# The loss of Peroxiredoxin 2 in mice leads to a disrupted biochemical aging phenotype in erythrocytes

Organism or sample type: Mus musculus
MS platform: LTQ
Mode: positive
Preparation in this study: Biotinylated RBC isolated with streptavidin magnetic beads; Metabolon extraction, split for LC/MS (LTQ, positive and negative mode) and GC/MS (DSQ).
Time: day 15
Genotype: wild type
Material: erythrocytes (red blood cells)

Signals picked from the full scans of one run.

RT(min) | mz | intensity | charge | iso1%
4.36 | 523.9 | 1.0e4 | - | -
4.36 | 344.1 | 9.3e3 | - | -
4.37 | 433.3 | 1.0e4 | - | -
4.37 | 552.2 | 1.7e4 | 1 | 47
4.37 | 336.2 | 1.1e4 | - | -
4.38 | 557.1 | 1.0e4 | 1 | 58
4.39 | 425.6 | 1.3e4 | - | -
4.39 | 318.1 | 1.1e4 | - | -
4.39 | 567.1 | 1.6e4 | - | -
4.40 | 410.2 | 2.2e4 | - | -
4.40 | 105.1 | 1.9e4 | - | -
4.40 | 571.7 | 1.8e4 | 1 | 43
4.41 | 138.2 | 1.7e4 | - | -
4.42 | 382.1 | 4.4e4 | 1 | 32
4.42 | 387.2 | 2.2e4 | - | -
4.42 | 581.9 | 1.2e4 | - | -
4.42 | 364.9 | 9.8e3 | - | -
4.42 | 343.2 | 2.2e4 | - | -
4.42 | 346.1 | 1.6e4 | - | -
4.42 | 389.3 | 1.0e4 | - | -
4.43 | 338.1 | 2.8e4 | - | -
4.43 | 407.3 | 1.1e4 | - | -
4.44 | 321.1 | 1.3e4 | - | -
4.44 | 596.4 | 1.2e4 | - | -
4.44 | 411.1 | 5.1e4 | - | -
4.44 | 231.0 | 4.6e4 | - | -
4.44 | 412.6 | 1.5e4 | - | -
4.44 | 601.1 | 1.2e4 | - | -
4.45 | 409.9 | 2.1e4 | - | -
4.45 | 456.2 | 1.5e4 | 1 | 47
4.45 | 610.9 | 1.1e4 | - | -
4.45 | 120.1 | 9.5e3 | - | -
4.46 | 503.7 | 2.4e4 | - | -
4.46 | 353.2 | 9.6e3 | - | -
4.46 | 426.1 | 7.1e4 | 1 | 27
4.46 | 431.2 | 3.5e4 | 1 | 43
4.46 | 315.1 | 2.0e4 | - | -
4.46 | 348.1 | 1.8e4 | - | -
4.46 | 812.0 | 1.8e4 | - | -
4.46 | 352.2 | 1.6e4 | - | -
